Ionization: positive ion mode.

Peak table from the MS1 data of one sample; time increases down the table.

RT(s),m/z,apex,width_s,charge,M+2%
1058,838.836,2.7e1,3,-,-
1058,1006.761,1.4e1,6,-,-
1059,537.523,2.9e1,5,-,-
1059,738.694,2.9e1,6,-,-
1059,611.626,2.5e1,5,-,-
1059,555.565,2.3e1,4,-,-
1059,525.501,1.7e1,4,-,-
1059,583.477,1.5e1,5,-,-
1059,705.838,1.3e1,3,-,-
1059,671.611,3.1e1,5,-,-
1059,600.544,3.0e1,6,-,-
1059,599.533,3.0e1,6,-,-
1059,641.566,3.0e1,8,-,-
1059,834.723,2.0e1,9,-,-
1059,102.094,2.0e1,5,-,-
1059,1042.797,1.3e1,3,-,-
1059,832.742,1.0e1,4,-,-
1060,770.852,4.3e1,5,-,-
1060,602.546,4.3e1,6,-,-
1060,534.495,3.2e1,8,-,-
1060,510.498,3.2e1,9,-,-
1060,877.843,2.1e1,6,-,-
1060,530.841,1.9e1,7,-,-
1060,521.483,1.8e1,6,-,-
1060,741.665,1.6e1,6,-,-
1060,539.534,3.0e1,7,-,-
1060,544.480,2.3e1,3,-,-
1060,747.674,2.1e1,6,-,-
1060,909.774,1.4e1,5,-,-
1061,629.579,3.1e1,6,-,-
1061,512.513,2.6e1,6,-,-
1061,541.555,1.7e1,5,-,-
1061,672.634,4.4e1,2,-,-
1061,704.686,4.1e1,4,-,-
1061,668.633,4.0e1,6,-,-
1061,762.704,3.1e1,4,-,-
1061,542.576,1.6e1,4,-,-
1061,569.481,1.2e1,4,-,-
1062,682.640,3.9e1,4,-,-
1062,536.517,3.8e1,14,-,-
1062,129.993,2.9e1,8,-,-
1062,508.471,2.3e1,5,-,-
1062,565.536,3.7e1,6,-,-
1062,563.544,3.0e1,6,-,-
1062,326.880,2.9e1,9,-,-
1063,587.519,3.7e1,3,-,-
1063,505.444,1.7e1,3,-,-
1063,706.693,3.7e1,6,-,-
1063,522.498,3.3e1,5,-,-
1063,503.429,1.3e1,5,-,-
1064,628.571,3.6e1,4,-,-
1064,656.614,3.3e1,6,-,-
1064,532.500,2.1e1,3,-,-
1064,517.445,1.9e1,5,-,-
1064,102.093,1.5e1,5,-,-
1064,688.658,3.8e1,3,-,-
1064,563.524,3.6e1,7,-,-
1064,689.658,3.3e1,4,-,-
1064,655.586,2.8e1,4,-,-
1064,401.932,2.5e1,6,-,-
1064,571.485,2.2e1,6,-,-
1064,796.751,1.9e1,5,-,-
1065,661.635,3.9e1,5,-,-
1065,547.488,3.6e1,10,-,-
1065,708.688,4.2e1,5,-,-
1065,273.171,3.9e1,3,-,-
1065,526.530,3.7e1,6,-,-
1065,665.669,3.5e1,5,-,-
1065,613.544,3.4e1,7,-,-
1065,570.590,2.5e1,8,-,-
1065,521.478,2.0e1,3,-,-
1065,229.151,1.3e1,5,-,-
1066,567.560,4.3e1,7,-,-
1066,586.529,3.1e1,6,-,-
1066,569.568,2.3e1,7,-,-
1067,520.481,2.7e1,3,-,-
1067,753.713,1.9e1,4,-,-
1067,667.604,3.0e1,3,-,-
1068,671.610,3.4e1,5,-,-
1069,100.115,3.9e1,2,-,-
1070,109.964,3.8e1,4,-,-
1070,139.925,3.5e1,3,-,-
1070,342.808,2.0e1,5,-,-
1070,240.894,1.9e1,6,-,-
1070,180.000,1.2e1,2,-,-
1071,110.523,2.4e1,4,-,-
1071,195.997,1.5e1,6,-,-
1072,171.996,3.7e1,4,-,-
1072,425.763,3.3e1,4,-,-
1072,458.741,2.3e1,3,-,-
1073,341.813,4.3e1,5,-,-
1073,370.832,4.1e1,6,-,-
1073,114.970,3.4e1,4,-,-
1073,217.867,1.5e1,2,-,-
1073,430.727,1.3e1,6,-,-
1073,355.838,1.1e1,2,-,-
1073,102.090,9.1e0,4,-,-
1073,323.845,6.1e0,3,-,-
1074,294.862,3.2e1,4,-,-
1074,184.990,3.6e1,2,-,-
1075,163.993,2.3e1,12,-,-
1075,145.955,1.8e1,4,-,-
1076,254.914,2.5e1,3,-,-
1076,144.986,2.9e1,2,-,-
1076,566.712,1.3e1,7,-,-
1077,110.522,4.1e1,11,-,-
1077,109.022,2.0e1,7,-,-
1077,125.471,1.2e1,11,-,-
1077,494.805,3.2e1,4,-,-
1077,592.654,4.1e0,3,-,-
1078,169.981,4.3e1,9,-,-
1078,145.933,3.7e1,5,-,-
1078,274.858,1.1e1,4,-,-
1078,138.991,2.8e1,7,-,-
1078,146.979,2.0e1,4,-,-
1078,451.787,1.5e1,5,-,-
1078,289.889,1.4e1,5,-,-
1079,512.822,3.2e1,6,-,-
1079,184.980,3.1e1,4,-,-
1079,151.956,1.6e1,5,-,-
1079,525.716,1.6e1,6,-,-
1079,103.955,7.1e0,3,-,-
1079,299.908,3.3e1,5,-,-
1079,244.876,1.8e1,4,-,-
1079,127.967,1.7e1,12,-,-
1079,361.801,1.6e1,3,-,-
1079,112.522,9.1e0,6,-,-
1079,358.829,8.1e0,5,-,-
1079,786.520,6.1e0,3,-,-
1079,113.018,5.1e0,5,-,-
1080,160.964,1.3e1,3,-,-
1080,538.727,4.1e0,4,-,-
1080,127.456,1.7e1,7,-,-
1080,230.894,1.5e1,4,-,-
1080,134.479,8.1e0,3,-,-
1081,137.991,2.5e1,4,-,-
1081,262.861,2.1e1,4,-,-
1081,148.474,1.1e1,3,-,-
1081,185.924,1.1e1,5,-,-
1081,286.895,9.1e0,4,-,-
1081,406.788,1.8e1,4,-,-
1081,102.093,1.8e1,3,-,-
1081,238.374,1.6e1,4,-,-
1081,223.995,1.5e1,4,-,-
1082,115.971,3.9e1,22,-,-
1082,184.991,2.7e1,9,-,-
1082,288.895,2.1e1,5,-,-
1082,100.962,6.1e0,6,-,-
1082,100.511,1.9e1,4,-,-
1082,525.698,1.6e1,4,-,-
1082,136.465,1.1e1,6,-,-
1082,234.956,1.0e1,3,-,-
1082,157.974,8.1e0,3,-,-
1083,183.996,2.5e1,5,-,-
1083,217.858,1.9e1,4,-,-
1083,282.838,5.8e0,3,-,-
1083,261.371,4.1e0,5,-,-
1083,581.649,7.1e0,8,-,-
1084,480.729,3.4e1,7,-,-
1084,305.901,1.7e1,5,-,-
1084,111.519,9.1e0,8,-,-
1084,318.801,2.7e1,9,-,-
1084,235.869,1.0e1,5,-,-
1084,420.791,1.0e1,4,-,-
1084,414.760,1.0e1,4,-,-
1085,115.968,3.8e1,3,-,-
1085,409.798,1.6e1,6,-,-
1085,100.507,1.4e1,6,-,-
1085,102.949,6.1e0,6,-,-
1085,276.892,2.5e1,4,-,-
1086,245.857,1.0e1,4,-,-
1086,318.796,2.7e1,14,-,-
1086,509.717,2.3e1,3,-,-
1086,126.967,1.6e1,7,-,-
1086,122.961,5.1e0,2,-,-
1087,103.966,7.1e0,4,-,-
1087,102.012,5.1e0,8,-,-
1087,480.719,2.3e1,2,-,-
1088,185.988,3.3e1,2,-,-
1088,117.938,1.7e1,6,-,-
1088,108.959,7.1e0,5,-,-
1089,263.873,3.9e1,5,-,-
1089,218.871,1.8e1,7,-,-
1089,261.867,1.3e1,3,-,-
1089,129.961,7.1e0,5,-,-
1089,185.924,7.1e0,4,-,-
1089,105.966,6.1e0,4,-,-
1090,140.957,2.0e1,2,-,-
1090,157.986,1.1e1,4,-,-
1090,136.456,6.1e0,4,-,-
1090,305.902,2.2e1,6,-,-
1090,100.511,1.9e1,8,-,-
1090,304.901,1.9e1,4,-,-
1090,127.968,9.1e0,3,-,-
1090,525.704,9.1e0,3,-,-
1091,131.935,1.2e1,4,-,-
1091,453.781,2.6e1,4,-,-
1091,238.374,6.1e0,5,-,-
1092,408.788,4.3e1,3,-,-
1092,480.722,2.4e1,3,-,-
1092,668.574,4.1e0,5,-,-
1092,263.869,4.2e1,16,-,-
1092,107.963,4.1e0,5,-,-
1092,139.025,4.0e0,4,-,-
1093,146.935,5.4e0,4,-,-
1093,188.971,4.1e0,5,-,-
1093,143.963,3.8e1,5,-,-
1093,305.907,1.6e1,7,-,-
1093,141.002,1.1e1,6,-,-
1093,338.856,9.1e0,3,-,-
1093,163.947,5.1e0,4,-,-
1093,100.011,5.1e0,8,-,-
1094,193.921,1.7e1,4,-,-
1094,108.964,8.1e0,8,-,-
1094,165.451,9.1e0,4,-,-
1094,176.981,7.1e0,5,-,-
1095,112.961,2.1e1,2,-,-
1095,276.899,2.0e1,3,-,-
1095,103.956,8.0e0,5,-,-
1095,247.868,1.5e1,5,-,-
1095,136.460,4.1e0,4,-,-
1095,113.867,3.0e0,4,-,-
1096,169.979,9.1e0,3,-,-
1096,145.961,3.3e1,4,-,-
1096,140.950,1.2e1,4,-,-
1096,112.015,1.1e1,3,-,-
1096,100.932,1.0e1,6,-,-
1096,146.939,6.6e0,5,-,-
1097,115.966,2.2e1,5,-,-
1097,109.021,5.1e0,5,-,-
1097,107.072,5.1e0,8,-,-
1097,184.982,1.6e1,7,-,-
1097,140.999,9.1e0,4,-,-
1098,145.929,1.9e1,7,-,-
1098,117.939,1.5e1,4,-,-
1098,126.968,1.4e1,3,-,-
1098,172.000,1.0e1,4,-,-
1098,131.934,9.9e0,5,-,-
1099,235.872,1.2e1,4,-,-
1101,137.967,7.1e0,4,-,-
1101,116.956,4.1e0,4,-,-
1101,137.974,1.0e1,5,-,-
1101,297.874,5.1e0,5,-,-
1101,219.025,4.1e0,5,-,-
1102,126.973,8.0e0,6,-,-
1103,186.961,3.9e1,9,-,-
1103,158.009,8.1e0,3,-,-
1103,101.514,4.1e0,9,-,-
1103,278.898,3.6e0,5,-,-
1104,512.830,8.3e0,5,-,-
1104,101.941,4.1e0,4,-,-
1104,570.719,4.1e0,2,-,-
1104,145.937,3.9e1,7,-,-
1104,318.798,9.1e0,6,-,-
1104,112.020,7.1e0,5,-,-
1104,101.049,4.1e0,3,-,-
1104,467.795,4.1e0,4,-,-
1105,185.988,1.7e1,3,-,-
1105,140.995,1.1e1,4,-,-
1105,111.970,2.1e1,3,-,-
1106,128.959,4.3e1,4,-,-
1106,363.797,2.2e1,4,-,-
1106,103.962,5.1e0,8,-,-
1108,187.962,4.1e0,4,-,-
1108,254.892,4.1e0,5,-,-
1109,135.951,1.9e1,8,-,-
1109,137.971,1.1e1,4,-,-
1109,156.966,9.1e0,6,-,-
1109,182.987,3.4e1,5,-,-
1109,140.991,7.9e0,4,-,-
1109,409.779,4.1e0,4,-,-
1110,201.008,1.3e1,3,-,-
1110,155.001,4.2e1,9,-,-
1110,420.772,6.1e0,4,-,-
1110,169.986,6.1e0,3,-,-
1110,102.952,5.1e0,6,-,-
1111,111.027,1.1e1,5,-,-
1111,115.969,9.1e0,3,-,-
1111,406.790,6.1e0,3,-,-
1111,155.006,3.4e1,6,-,-
1112,117.939,2.4e1,14,-,-
1112,100.933,1.6e1,2,-,-
1112,158.006,8.9e0,2,-,-
1112,125.966,5.1e0,4,-,-
1112,186.958,3.1e1,11,-,-
1113,108.958,4.1e0,4,-,-
1114,140.958,6.1e0,4,-,-
1114,100.519,4.1e0,4,-,-
1115,146.938,2.4e1,7,-,-
1115,115.966,1.2e1,8,-,-
1115,143.962,4.1e1,20,-,-
1116,481.726,3.0e0,3,-,-
1116,184.985,1.2e1,7,-,-
1117,117.937,2.4e1,5,-,-
1117,119.941,3.0e0,3,-,-
1117,100.934,1.5e1,3,-,-
1117,102.096,1.4e1,6,-,-
1117,453.786,9.8e0,5,-,-
1118,155.001,2.5e1,7,-,-
1118,156.969,7.1e0,9,-,-
1118,149.954,9.1e0,3,-,-
1119,163.937,7.1e0,3,-,-
1119,107.957,1.2e1,4,-,-
1119,112.962,9.3e0,5,-,-
1120,193.923,1.1e1,5,-,-
1120,176.970,6.1e0,3,-,-
1120,107.953,1.5e1,12,-,-
1120,102.950,6.1e0,7,-,-
1122,159.969,2.6e1,10,-,-
1122,453.773,9.1e0,6,-,-
1123,100.939,1.6e1,8,-,-
1123,280.895,4.1e0,5,-,-
1124,160.991,1.0e1,6,-,-
1124,146.945,1.7e1,2,-,-
1124,106.993,5.1e0,8,-,-
1124,137.965,5.1e0,4,-,-
1125,145.934,2.9e1,9,-,-
1125,276.888,5.2e0,4,-,-
1126,102.094,1.9e1,6,-,-
1127,105.959,4.1e0,5,-,-
1127,186.960,2.3e1,4,-,-
1127,281.053,8.1e0,5,-,-
1128,111.023,5.1e0,3,-,-
1128,126.978,3.0e0,5,-,-
1128,116.958,6.1e0,4,-,-
1129,408.785,1.5e1,4,-,-
1129,139.029,5.1e0,4,-,-
1130,130.974,3.2e1,4,-,-
1130,241.884,1.4e1,12,-,-
1130,156.967,5.1e0,7,-,-
1130,100.972,4.1e0,5,-,-
1130,114.976,8.8e0,5,-,-
1131,139.967,2.6e1,21,-,-
1131,201.008,1.2e1,6,-,-
1132,303.863,5.1e0,7,-,-
1132,156.010,4.5e0,4,-,-
1132,149.030,4.1e0,4,-,-
1133,111.973,7.1e0,5,-,-
1133,305.913,6.3e0,3,-,-
1133,128.027,3.0e0,5,-,-
1134,117.938,3.2e1,11,-,-
1134,184.987,1.0e1,3,-,-
1134,111.028,4.9e0,5,-,-
1136,145.933,3.4e1,7,-,-
1137,184.993,9.1e0,4,-,-
1137,186.959,2.1e1,5,-,-
1137,338.866,4.1e0,5,-,-
1138,159.975,1.4e1,5,-,-
1138,163.949,1.2e1,4,-,-
1138,139.022,6.6e0,5,-,-
1138,186.965,1.9e1,3,-,-
1139,155.008,2.2e1,5,-,-
1139,408.805,1.2e1,7,-,-
1140,236.939,5.1e0,4,-,-
1141,111.028,5.1e0,3,-,-
1141,137.963,5.1e0,2,-,-
1142,297.092,7.4e0,5,-,-
1142,195.906,6.1e0,3,-,-
1143,146.936,1.5e1,5,-,-
1143,185.990,1.3e1,6,-,-
1144,143.964,3.2e1,27,-,-
1144,102.096,1.4e1,3,-,-
1144,246.874,1.2e1,6,-,-
1144,107.074,7.1e0,5,-,-
1144,100.935,1.4e1,10,-,-
1144,151.950,4.1e0,9,-,-
1145,128.033,5.1e0,3,-,-
1145,107.956,1.4e1,5,-,-
1146,107.953,1.8e1,7,-,-
1146,101.974,5.1e0,2,-,-
1147,117.937,3.6e1,11,-,-
1147,171.144,6.1e0,5,-,-
1147,305.908,4.1e0,4,-,-
1147,135.949,3.0e1,16,-,-
1147,146.943,2.2e1,4,-,-
1147,258.887,1.6e1,6,-,-
1147,160.994,1.4e1,8,-,-
1147,408.787,1.1e1,8,-,-
1147,133.957,4.1e0,7,-,-
1148,155.009,2.1e1,3,-,-
1148,128.951,1.8e1,5,-,-
1148,241.885,8.1e0,6,-,-
1148,114.971,9.1e0,5,-,-
1148,106.990,5.1e0,4,-,-
1148,153.950,4.1e0,3,-,-
1149,102.092,1.5e1,7,-,-
1150,159.969,1.5e1,11,-,-
1150,144.960,7.2e0,5,-,-
1150,111.029,7.8e0,4,-,-
1151,107.070,7.1e0,4,-,-
1151,128.957,2.6e1,5,-,-
1151,149.030,4.1e0,7,-,-
1151,112.962,3.9e0,7,-,-
1152,142.966,2.5e1,4,-,-
1152,139.965,2.5e1,14,-,-
1152,149.961,1.3e1,3,-,-
1153,155.006,2.5e1,3,-,-
1153,100.932,8.1e0,5,-,-
1154,163.945,1.3e1,4,-,-
1154,107.954,1.4e1,15,-,-
